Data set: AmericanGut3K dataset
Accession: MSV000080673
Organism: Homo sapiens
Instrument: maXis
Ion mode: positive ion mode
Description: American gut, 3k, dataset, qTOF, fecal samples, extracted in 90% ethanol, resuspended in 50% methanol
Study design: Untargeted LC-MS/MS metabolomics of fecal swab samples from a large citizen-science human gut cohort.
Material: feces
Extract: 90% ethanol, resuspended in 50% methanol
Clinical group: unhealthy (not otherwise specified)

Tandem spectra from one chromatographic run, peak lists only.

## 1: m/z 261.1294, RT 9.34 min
80.9321/36 138.1046/24 179.1086/26 200.9925/48 203.1618/34 235.1225/26 244.1326/24 259.2878/24 261.1297/999

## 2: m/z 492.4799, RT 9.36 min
90.9761/92 98.9813/320 181.9548/72 187.0067/69 187.0397/97 224.2325/69 225.2488/106 229.1219/106 236.2374/999 237.2395/192 250.2493/74 253.1958/63 254.2493/226 264.2664/518 265.2748/103 268.3197/69 282.2825/77 283.2884/66 284.8100/60 311.7969/54 433.3160/52 435.3544/169 445.2862/57 453.3344/123 454.3291/74 460.7540/60 462.4480/46 463.7697/49 471.4828/69 474.4801/97 489.3338/46 492.4778/498

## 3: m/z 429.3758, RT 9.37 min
83.0879/78 87.0430/101 117.0684/104 121.0687/65 131.1151/81 137.1280/114 138.0686/88 139.0325/62 149.0978/75 165.0910/403 165.1658/72 166.0695/72 166.0966/88 167.0715/205 175.0556/85 175.1055/81 191.1059/160 193.0857/94 205.1213/153 214.1327/85 217.1568/65 233.1239/72 233.1562/120 234.1592/72 277.3084/143 303.2272/88 317.2307/104 360.2491/72 376.2028/78 395.3721/75 401.3352/98 410.4424/75 415.2572/72 427.3052/993 427.3794/65 429.3704/999

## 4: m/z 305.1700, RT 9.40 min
91.0543/999 97.1024/353 192.0860/264 212.2347/455 227.1284/294 251.1369/367 292.1584/470 303.1606/632

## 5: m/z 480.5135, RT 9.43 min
75.0943/72 87.0412/88 124.9333/43 148.9346/57 156.0945/39 168.0691/69 185.1411/90 189.1268/49 203.1044/45 212.1720/57 213.9789/45 226.2088/41 226.2511/51 243.1693/43 269.8049/51 311.1308/49 313.1455/39 323.2981/51 334.0591/39 349.0831/39 353.2361/69 378.3064/49 380.3341/61 397.1735/35 435.3581/78 436.3664/137 464.4682/80 465.3976/72 475.4939/47 477.3868/43 477.4248/53 478.4347/378 480.5165/999

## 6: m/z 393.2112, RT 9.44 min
80.9494/48 172.1755/52 199.1460/67 225.9960/48 229.1402/77 229.1926/46 326.0466/33 391.1479/48 391.1898/73 391.2319/44 391.3953/36 393.2070/999

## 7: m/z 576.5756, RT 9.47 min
87.0442/63 109.1040/91 167.0691/88 168.1389/91 236.2391/206 238.1803/66 239.9972/60 257.9450/123 264.2306/82 264.2652/82 280.2982/167 282.2851/69 288.7238/80 292.2997/876 292.6871/66 293.3080/88 310.3094/266 318.3264/77 324.0202/74 336.3691/58 358.8327/58 387.4035/71 474.6573/63 479.3017/69 507.4038/69 517.3038/69 529.3396/74 546.5493/58 548.5776/80 558.5634/71 562.5610/60 573.3542/252 574.3762/198 574.4599/66 574.8519/115 576.5703/999

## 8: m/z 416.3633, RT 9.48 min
80.9467/103 81.0667/59 82.9427/107 119.0843/82 123.1177/46 135.0775/44 140.0631/44 150.0655/77 151.0741/764 152.0768/159 162.0674/48 165.0956/38 177.0871/65 178.0981/52 189.0841/52 190.9047/46 190.9823/54 191.1038/36 191.8872/61 192.0441/48 205.1186/82 247.8834/38 284.8099/36 327.1407/63 334.0853/52 347.0559/44 351.2433/63 366.4205/111 378.3999/40 396.4223/289 397.2394/48 397.3427/42 413.3419/44 414.2844/57 414.4287/281 416.3686/999

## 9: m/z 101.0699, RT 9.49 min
75.5422/38 101.0703/999

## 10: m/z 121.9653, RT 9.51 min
91.0509/185 95.0588/127 105.0707/166 107.0603/175 121.9648/999

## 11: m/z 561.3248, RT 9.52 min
84.0488/114 91.9834/65 93.0693/98 101.0621/86 124.0828/61 133.9765/61 164.1509/86 188.0326/77 190.8700/74 211.0443/65 262.2531/77 264.2669/129 281.2957/61 282.2774/317 292.2946/71 293.2942/80 299.3007/71 310.3053/360 320.3327/108 325.3592/68 327.3365/89 329.2572/65 334.1996/83 432.9698/80 460.3124/61 462.4894/92 515.3140/61 517.3326/61 519.2609/89 558.0773/86 558.4922/80 559.3082/126 559.3824/676 559.5128/120 559.7891/92 561.3253/999

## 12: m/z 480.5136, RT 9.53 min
85.0968/65 87.0419/54 98.9837/209 117.0892/54 168.0339/33 169.0295/79 175.8778/42 178.0935/46 215.2203/75 257.2220/48 264.2564/35 267.1742/48 269.1768/40 277.2112/35 279.2356/65 280.1613/33 299.3046/36 308.2029/35 314.0542/46 315.1313/61 323.2538/35 392.8276/40 437.3567/56 465.3278/46 466.3783/40 466.4572/31 477.0652/31 477.4222/40 477.8241/50 478.1461/40 478.4405/535 480.5186/999

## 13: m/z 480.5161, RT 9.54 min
80.9481/23 89.0573/31 98.9824/80 142.9475/20 145.1049/36 191.0923/31 228.2277/45 256.2607/49 281.3000/22 282.2812/24 284.2962/33 285.2968/24 294.9784/22 311.1322/52 311.2975/22 314.0386/29 327.3440/25 343.1197/22 362.8206/25 365.1778/21 375.2511/32 432.3472/48 436.3631/43 446.0815/36 474.8400/20 476.4229/21 477.4114/30 478.1980/19 478.4405/248 480.5144/999

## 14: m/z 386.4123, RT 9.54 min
96.0876/103 184.8873/82 186.0746/119 191.1842/70 255.2892/132 257.1009/95 275.0555/107 287.0716/95 338.3445/78 341.2001/432 342.1936/82 350.3787/230 366.3837/103 368.3350/115 368.3850/999 368.9184/70 369.0730/70 369.3930/354 371.2364/177 384.2047/86 384.2745/185

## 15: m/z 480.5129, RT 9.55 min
98.9842/81 116.9996/13 122.8631/33 142.9405/18 147.0815/16 157.1283/23 168.0775/23 168.1732/19 190.0391/19 256.2608/89 258.2653/19 264.2498/16 277.9081/19 281.2873/16 284.1738/22 309.0872/17 335.3223/24 351.7618/25 373.3881/25 414.9829/16 435.3592/28 465.7578/20 467.3983/22 469.4222/16 476.9577/26 477.4222/17 477.5183/22 478.3784/36 478.4413/197 478.5174/22 480.5161/999

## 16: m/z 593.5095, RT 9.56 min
93.0676/33 119.0723/40 131.1060/44 149.1354/36 186.1240/53 188.9715/34 189.1636/42 264.2708/145 265.2659/80 280.3208/44 282.2830/40 284.2931/95 292.2995/615 293.3009/228 310.2801/33 310.3089/215 310.3672/33 311.3129/94 320.3288/113 348.3596/36 349.3617/63 357.0862/34 364.3922/73 366.3725/55 367.3748/41 376.3938/129 377.3814/42 535.2523/42 547.5790/34 558.5708/84 576.0383/50 576.5746/649 577.5704/315 578.5764/53 591.3774/65 593.5126/999

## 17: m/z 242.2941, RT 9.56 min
83.0849/464 85.0995/999 97.0997/309 115.0557/464 143.0876/309 161.0807/309 184.8963/226 203.1158/285 204.0579/202

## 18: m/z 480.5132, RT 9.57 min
80.9478/15 87.0477/25 98.9833/14 147.0577/16 152.9602/11 169.0296/21 177.1090/9 226.2127/9 227.2063/9 228.2330/61 229.2393/19 234.0258/11 242.2798/10 256.2625/20 258.2654/13 263.9528/9 267.1718/15 284.2893/36 299.1288/9 310.8290/12 311.2894/15 312.3221/12 313.3021/8 361.2412/15 396.9969/10 438.3966/8 441.0007/14 465.3783/9 476.5378/9 477.3166/11 477.4256/21 477.5335/13 478.3138/11 478.4420/156 478.4972/9 480.5145/999

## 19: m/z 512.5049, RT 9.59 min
83.0830/77 84.0742/83 90.0632/98 123.1174/112 177.1462/72 206.7946/69 212.0725/89 234.1837/92 238.2527/410 240.2380/77 243.2069/60 248.1552/80 248.2422/60 256.2617/534 257.2214/72 257.2645/296 274.2789/95 283.1696/60 284.2898/261 289.1270/75 291.8164/60 302.2943/60 319.3106/66 319.8309/66 427.2560/86 454.3495/60 469.3060/77 469.9934/75 494.4430/207 494.4955/999 495.4977/583 496.5071/118 509.5842/149 510.4377/100 510.5892/121 512.5076/985

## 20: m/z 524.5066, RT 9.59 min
98.9803/228 110.9989/171 122.0985/150 152.1142/157 170.0308/143 171.0173/185 184.2093/178 188.9052/193 190.8983/407 191.9032/207 208.9183/150 228.8059/193 250.2519/906 251.2579/414 264.2661/792 265.2732/157 268.2646/414 269.1404/214 282.2747/221 285.3000/178 294.3187/235 315.1417/143 435.2561/157 462.3499/143 463.2998/243 465.2787/185 480.3273/200 480.5078/143 488.4821/150 501.3184/164 505.2995/143 506.4905/999 507.4875/228 509.4141/143 522.5357/535 522.5958/599

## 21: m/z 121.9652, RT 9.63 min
80.9378/54 121.9655/999

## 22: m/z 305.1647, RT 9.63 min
160.0736/446 166.0684/400 180.0773/553 190.0154/369 191.0186/553 212.2406/999 220.1503/277 259.2100/292 303.1389/307

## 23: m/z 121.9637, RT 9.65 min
121.0660/95 121.9649/999 122.0742/137 122.0969/242

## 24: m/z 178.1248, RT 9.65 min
105.0422/50 108.8994/55 118.0840/74 119.0458/129 133.0702/80 137.0822/52 137.1064/66 160.0740/61 161.1026/61 178.1209/999

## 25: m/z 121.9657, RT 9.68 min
98.9488/94 104.0501/79 106.0621/91 121.9647/999

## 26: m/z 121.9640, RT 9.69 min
82.0553/155 108.9441/73 121.9632/999

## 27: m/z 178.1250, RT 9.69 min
116.0708/300 119.0482/999 136.0838/278 137.0720/300 138.1064/255 149.0714/622 161.0808/289 176.1083/211

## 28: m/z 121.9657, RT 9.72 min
103.9615/86 105.0698/53 121.9649/999

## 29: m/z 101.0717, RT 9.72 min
100.0496/84 100.0730/59 101.0699/999

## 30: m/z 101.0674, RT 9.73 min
100.0754/101 101.0704/999
